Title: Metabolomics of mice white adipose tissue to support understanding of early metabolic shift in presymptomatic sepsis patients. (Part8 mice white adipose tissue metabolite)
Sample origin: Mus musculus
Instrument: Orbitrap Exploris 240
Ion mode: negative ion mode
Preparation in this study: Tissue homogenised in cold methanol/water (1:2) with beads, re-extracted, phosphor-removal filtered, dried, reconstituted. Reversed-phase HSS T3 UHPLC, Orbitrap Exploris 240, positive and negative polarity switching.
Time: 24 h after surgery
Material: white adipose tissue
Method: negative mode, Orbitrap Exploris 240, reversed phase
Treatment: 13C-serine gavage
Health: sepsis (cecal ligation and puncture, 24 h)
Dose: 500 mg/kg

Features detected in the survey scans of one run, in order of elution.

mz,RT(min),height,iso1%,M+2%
143.071,7.03,6.5e4,-,-
261.134,7.04,1.5e5,-,-
514.270,7.04,1.2e5,-,-
559.242,7.04,9.7e4,-,-
481.227,7.04,7.3e4,-,-
604.310,7.04,5.7e4,-,-
445.249,7.04,5.2e4,-,-
274.112,7.05,2.2e5,23,-
488.205,7.05,1.5e5,26,-
501.218,7.05,1.3e5,-,-
157.087,7.05,1.1e5,-,-
423.202,7.05,1.1e5,-,-
387.941,7.05,9.5e4,-,-
410.189,7.05,8.3e4,-,-
433.230,7.05,7.1e4,-,-
241.054,7.05,6.3e4,-,-
387.225,7.05,6.3e4,-,-
437.206,7.05,5.3e4,-,-
225.008,7.06,3.1e5,-,-
201.113,7.06,1.2e5,-,-
333.156,7.06,1.1e5,19,-
334.036,7.06,6.6e4,-,-
439.293,7.06,5.5e4,-,-
456.283,7.06,5.1e4,-,-
364.188,7.07,2.8e5,21,-
392.183,7.07,2.4e5,-,-
448.242,7.07,2.4e5,23,-
217.108,7.07,1.7e5,-,-
490.218,7.07,1.0e5,-,-
182.989,7.07,8.3e4,-,-
510.331,7.07,7.7e4,-,-
497.335,7.07,6.4e4,-,-
514.325,7.07,6.4e4,-,-
487.306,7.07,6.3e4,-,-
444.228,7.07,5.2e4,-,-
463.220,7.08,1.0e5,-,-
398.172,7.08,8.6e4,-,-
405.214,7.08,8.4e4,-,-
348.193,7.08,8.3e4,-,-
363.166,7.08,7.6e4,-,-
285.080,7.08,6.3e4,-,-
175.098,7.09,1.4e5,-,-
415.235,7.09,1.2e5,23,-
255.087,7.09,9.3e4,-,-
570.327,7.09,7.3e4,-,-
378.203,7.11,1.3e5,-,-
230.986,7.11,1.2e5,-,-
493.267,7.11,1.1e5,23,-
561.255,7.11,1.1e5,30,-
447.261,7.11,1.1e5,-,-
483.239,7.11,9.3e4,-,-
406.199,7.11,7.7e4,-,-
510.257,7.11,6.1e4,-,-
412.186,7.11,5.3e4,-,-
257.103,7.11,5.0e4,-,-
627.355,7.12,3.9e5,30,-
227.092,7.12,3.7e5,16,-
711.442,7.12,6.2e4,-,-
664.326,7.13,1.2e5,45,-
578.320,7.13,8.3e4,-,-
532.315,7.13,8.0e4,-,-
568.291,7.13,7.7e4,-,-
200.129,7.13,7.2e4,-,-
734.366,7.13,6.0e4,-,-
646.306,7.13,5.6e4,-,-
303.138,7.14,1.9e5,-,-
279.081,7.14,1.4e5,-,-
475.260,7.14,8.2e4,-,-
253.145,7.14,6.4e4,-,-
706.452,7.15,6.9e4,-,-
443.288,7.15,5.6e4,-,-
429.251,7.15,5.1e4,-,-
457.304,7.15,5.0e4,-,-
486.207,7.16,2.8e5,20,-
243.124,7.16,1.5e5,-,-
513.305,7.16,8.8e4,-,-
408.191,7.16,7.3e4,-,-
613.336,7.16,5.5e4,-,-
343.140,7.17,1.2e5,-,-
470.249,7.17,1.1e5,21,-
435.210,7.17,1.0e5,-,-
193.051,7.17,8.2e4,-,-
297.134,7.17,6.1e4,-,-
490.217,7.18,1.4e5,-,-
157.087,7.18,1.2e5,-,-
195.103,7.18,8.5e4,-,-
151.113,7.18,8.1e4,-,-
412.201,7.18,6.9e4,-,-
415.235,7.20,3.3e5,26,7
447.189,7.21,8.8e4,-,-
410.208,7.21,7.2e4,-,-
504.233,7.21,6.7e4,-,-
231.124,7.21,5.2e4,-,-
173.082,7.22,2.4e5,-,-
335.111,7.22,2.1e5,-,-
381.116,7.22,7.4e4,-,-
401.183,7.22,7.3e4,-,-
449.103,7.22,6.4e4,-,-
437.159,7.22,5.5e4,-,-
386.230,7.23,7.9e4,-,-
375.166,7.23,5.4e4,-,-
211.098,7.24,3.5e5,11,-
167.108,7.24,9.5e4,-,-
261.134,7.24,9.0e4,-,-
635.414,7.24,8.4e4,-,-
360.239,7.25,2.7e5,17,-
185.082,7.25,1.8e5,-,-
183.005,7.25,1.3e5,-,-
121.029,7.25,7.7e4,-,-
243.124,7.26,1.8e5,-,-
249.032,7.26,1.6e5,-,-
687.376,7.26,1.1e5,-,-
299.935,7.27,1.8e5,-,-
611.414,7.27,1.2e5,-,-
301.932,7.27,7.4e4,-,-
410.896,7.27,5.7e4,-,-
125.097,7.28,2.0e5,-,-
209.079,7.28,8.7e4,-,-
287.022,7.28,8.1e4,-,-
459.283,7.28,7.3e4,-,-
299.096,7.28,5.4e4,-,-
339.956,7.30,3.5e5,16,-
224.027,7.30,2.5e5,-,-
225.025,7.30,1.8e5,-,-
287.044,7.30,1.0e5,-,-
242.038,7.30,9.0e4,-,-
329.927,7.30,8.1e4,-,-
243.036,7.30,7.6e4,-,-
332.020,7.30,6.0e4,-,-
353.014,7.31,1.6e5,22,60
512.346,7.31,9.7e4,-,-
202.091,7.31,7.9e4,-,-
287.107,7.31,5.5e4,-,-
317.037,7.32,7.5e4,-,-
424.224,7.32,6.8e4,-,-
348.051,7.33,9.4e4,-,-
255.070,7.33,8.3e4,-,-
301.006,7.33,6.8e4,-,-
271.166,7.33,6.4e4,-,-
717.395,7.34,2.0e5,42,-
315.145,7.34,5.4e4,-,-
145.087,7.35,1.2e5,-,-
214.145,7.36,2.7e5,-,-
303.145,7.36,6.6e4,-,-
225.008,7.37,2.5e5,-,-
375.025,7.37,6.8e4,37,-
433.027,7.37,5.9e4,-,-
253.192,7.38,3.7e5,18,-
357.196,7.38,1.1e5,-,-
255.062,7.40,9.8e4,-,-
371.255,7.40,7.0e4,-,-
241.039,7.41,3.3e5,-,-
102.949,7.41,3.0e5,-,-
236.096,7.41,2.9e5,-,-
224.027,7.41,1.9e5,-,-
625.430,7.41,1.8e5,-,-
225.025,7.41,1.5e5,-,-
375.933,7.41,1.2e5,-,-
671.436,7.41,1.2e5,-,-
661.407,7.41,9.0e4,-,-
688.427,7.41,7.4e4,-,-
357.966,7.41,6.7e4,-,-
241.073,7.41,5.4e4,-,-
242.038,7.41,5.0e4,-,-
287.198,7.42,2.4e5,16,-
185.082,7.42,1.9e5,-,-
231.124,7.43,8.0e4,-,-
210.077,7.44,6.7e4,-,-
301.023,7.46,3.9e5,-,-
353.014,7.46,1.7e5,22,-
405.925,7.46,1.4e5,26,42
380.033,7.46,8.5e4,-,-
302.022,7.46,7.1e4,-,-
386.230,7.48,1.2e5,-,-
500.223,7.48,6.4e4,-,-
348.033,7.48,5.1e4,-,-
165.979,7.49,1.5e5,-,-
159.103,7.49,1.1e5,-,-
102.949,7.51,2.9e5,-,-
241.039,7.52,1.8e5,-,-
385.961,7.52,1.6e5,-,-
287.045,7.52,1.2e5,-,-
168.103,7.52,6.9e4,-,-
375.933,7.52,5.6e4,-,-
261.098,7.52,5.6e4,-,-
435.958,7.53,3.7e5,-,-
102.934,7.53,5.3e4,-,-
289.166,7.53,5.1e4,-,-
185.118,7.54,1.2e5,-,-
269.085,7.54,8.8e4,-,-
188.951,7.55,2.4e5,-,-
144.962,7.55,1.7e5,-,-
190.949,7.55,1.7e5,-,-
228.160,7.56,3.1e5,-,-
294.065,7.56,7.5e4,-,-
429.970,7.57,8.5e4,18,-
445.046,7.57,5.7e4,-,-
417.213,7.58,9.7e4,-,-
250.976,7.59,3.0e5,-,-
134.987,7.59,1.7e5,-,-
345.155,7.59,1.2e5,-,-
152.035,7.59,1.1e5,-,-
461.959,7.59,7.1e4,-,-
345.032,7.59,5.1e4,-,-
159.103,7.62,9.6e4,-,-
309.101,7.64,3.0e5,16,-
102.934,7.64,6.8e4,-,-
471.969,7.65,3.4e5,-,-
468.019,7.65,2.3e5,-,-
457.990,7.65,1.5e5,-,-
221.082,7.65,8.5e4,-,-
399.977,7.65,6.8e4,-,-
426.971,7.65,6.1e4,-,-
437.000,7.65,5.9e4,-,-
239.129,7.65,5.3e4,-,-
462.877,7.66,1.1e5,-,-
475.976,7.67,1.1e5,40,-
443.967,7.67,7.8e4,-,-
299.198,7.68,2.9e5,-,-
431.229,7.68,2.1e5,23,-
413.191,7.68,6.2e4,-,-
373.045,7.69,3.7e5,25,17
505.049,7.69,1.9e5,34,20
490.974,7.69,8.6e4,-,-
479.944,7.69,6.9e4,-,-
329.085,7.70,1.3e5,-,-
442.167,7.70,5.1e4,-,-
332.056,7.70,5.0e4,-,-
101.981,7.71,5.7e4,-,-
219.951,7.71,5.3e4,-,-
387.099,7.73,2.2e5,-,-
199.134,7.73,1.7e5,-,-
173.118,7.73,1.4e5,-,-
298.047,7.74,2.4e5,-,-
489.973,7.74,2.1e5,-,-
299.043,7.74,1.3e5,-,-
223.028,7.74,1.3e5,-,-
429.051,7.74,1.3e5,-,-
411.979,7.74,1.3e5,-,-
271.192,7.74,1.2e5,-,-
315.058,7.74,1.1e5,-,-
426.952,7.74,1.1e5,-,-
102.934,7.74,7.7e4,-,-
688.752,7.74,6.4e4,-,-
368.977,7.74,5.7e4,-,-
481.962,7.74,5.7e4,-,-
457.983,7.74,5.1e4,-,-
281.027,7.75,1.9e5,-,-
133.907,7.75,8.4e4,-,-
249.113,7.75,5.4e4,-,-
416.207,7.76,1.1e5,-,-
348.220,7.76,5.8e4,-,-
198.932,7.76,5.2e4,-,-
426.968,7.77,9.3e4,-,-
253.145,7.78,1.4e5,-,-
327.164,7.78,5.0e4,-,-
459.981,7.79,3.7e5,24,-
193.087,7.80,1.1e5,-,-
316.948,7.81,1.0e5,-,-
478.777,7.81,5.7e4,-,-
321.982,7.82,1.8e5,-,-
441.941,7.82,9.1e4,-,-
388.928,7.82,7.0e4,-,-
756.740,7.82,4.9e4,-,-
355.029,7.83,3.8e5,-,-
371.958,7.83,3.7e5,20,-
484.915,7.83,2.9e5,-,-
427.989,7.83,2.8e5,28,-
534.036,7.83,2.8e5,-,-
370.003,7.83,2.7e5,25,-
400.972,7.83,2.7e5,-,-
447.980,7.83,2.4e5,-,-
239.060,7.83,2.2e5,-,-
377.946,7.83,1.9e5,-,-
386.931,7.83,1.7e5,-,-
417.960,7.83,1.5e5,-,-
338.984,7.83,1.4e5,-,-
594.217,7.83,1.3e5,45,-
328.956,7.83,1.3e5,-,-
223.028,7.83,1.2e5,-,-
433.965,7.83,1.2e5,-,-
394.964,7.83,7.3e4,-,-
622.248,7.83,7.1e4,-,-
426.993,7.83,5.7e4,-,-
304.908,7.85,1.1e5,-,-
229.145,7.86,1.0e5,-,-
470.838,7.88,8.4e4,-,-
102.933,7.89,7.6e4,-,-
324.835,7.89,5.5e4,-,-
747.691,7.89,5.2e4,-,-
503.989,7.90,1.2e5,31,24
315.182,7.90,8.3e4,-,-
488.238,7.91,2.9e5,-,-
459.981,7.91,1.5e5,-,-
420.251,7.91,9.2e4,-,-
433.920,7.92,1.7e5,-,-
129.976,7.93,1.0e5,-,-
299.027,7.93,8.4e4,-,-
446.161,7.93,4.9e4,-,-
384.161,7.95,1.3e5,-,-
219.951,7.96,8.0e4,-,-
438.099,7.97,2.1e5,-,-
133.907,7.97,1.2e5,-,-
223.134,7.97,9.3e4,-,-
430.066,7.97,7.7e4,-,-
517.986,7.97,5.8e4,-,-
428.070,7.98,2.4e5,-,-
239.067,7.98,1.0e5,-,-
418.041,7.98,9.7e4,-,-
407.168,7.98,7.5e4,-,-
180.067,7.98,7.1e4,-,-
211.134,7.98,5.5e4,-,-
542.822,7.99,9.3e4,-,-
589.762,8.00,6.3e4,-,-
384.935,8.00,5.0e4,-,-
474.835,8.01,1.6e5,-,-
248.887,8.01,1.4e5,-,-
435.206,8.01,1.0e5,-,-
473.836,8.01,8.6e4,-,-
102.934,8.01,7.0e4,-,-
610.810,8.01,6.5e4,-,-
622.707,8.01,6.3e4,-,-
239.129,8.02,2.7e5,-,-
269.131,8.02,8.1e4,-,-
195.139,8.02,7.4e4,-,-
331.249,8.03,2.7e5,-,-
219.950,8.03,7.1e4,-,-
473.996,8.04,2.8e5,29,-
463.967,8.04,1.2e5,27,50
401.993,8.05,2.2e5,-,-
373.953,8.05,2.1e5,-,-
416.009,8.05,1.7e5,-,-
375.951,8.05,1.1e5,-,-
129.867,8.05,9.8e4,-,-
405.980,8.05,9.7e4,-,-
194.082,8.05,8.5e4,-,-
442.965,8.05,7.3e4,-,-
411.927,8.05,7.1e4,-,-
624.707,8.05,5.3e4,-,-
558.870,8.05,5.2e4,-,-
243.160,8.07,1.9e5,-,-
554.720,8.07,7.9e4,-,-
102.933,8.08,7.1e4,-,-
199.887,8.09,5.9e4,-,-
492.195,8.09,5.7e4,-,-
487.994,8.10,1.2e5,37,-
660.168,8.10,8.7e4,-,-
601.324,8.10,7.8e4,-,-
435.206,8.10,7.4e4,-,-
382.012,8.11,1.3e5,-,-
479.926,8.11,1.3e5,-,-
369.986,8.11,9.4e4,-,-
376.065,8.11,7.7e4,-,-
219.950,8.11,7.5e4,-,-
346.054,8.12,3.6e5,-,-
336.025,8.12,2.5e5,-,-
344.038,8.12,2.3e5,-,-
334.010,8.12,2.2e5,-,-
362.049,8.12,1.9e5,-,-
444.073,8.12,1.8e5,-,-
489.955,8.12,1.8e5,-,-
434.044,8.12,1.0e5,-,-
338.022,8.12,8.3e4,-,-
394.085,8.12,7.8e4,-,-
359.031,8.12,7.2e4,-,-
367.137,8.12,7.1e4,-,-
534.781,8.12,5.6e4,-,-
404.114,8.12,4.9e4,-,-
433.920,8.13,1.4e5,-,-
192.929,8.13,1.3e5,-,-
227.165,8.13,1.2e5,-,-
435.918,8.13,7.1e4,-,-
443.949,8.14,2.1e5,-,-
411.306,8.14,1.7e5,31,-
457.311,8.14,1.1e5,-,-
556.229,8.14,5.6e4,-,-
250.884,8.15,5.0e4,-,-
239.903,8.16,1.0e5,-,-
102.934,8.16,8.0e4,-,-
466.816,8.17,8.6e4,-,-
207.919,8.19,2.0e5,-,-
349.836,8.19,1.9e5,-,-
482.790,8.19,1.3e5,-,-
384.861,8.19,6.9e4,-,-
388.874,8.20,1.4e5,-,-
620.764,8.20,1.2e5,-,-
223.901,8.20,9.8e4,-,-
494.790,8.20,8.7e4,-,-
686.752,8.21,1.1e5,-,-
295.137,8.21,5.4e4,-,-
476.776,8.22,2.0e5,-,-
404.846,8.22,1.6e5,-,-
210.867,8.22,6.4e4,-,-
252.916,8.23,1.3e5,-,-
102.934,8.23,6.4e4,-,-
476.830,8.23,6.2e4,-,-
242.082,8.23,5.1e4,-,-
194.082,8.24,3.3e5,-,-
223.900,8.25,9.9e4,-,-
406.847,8.25,6.9e4,-,-
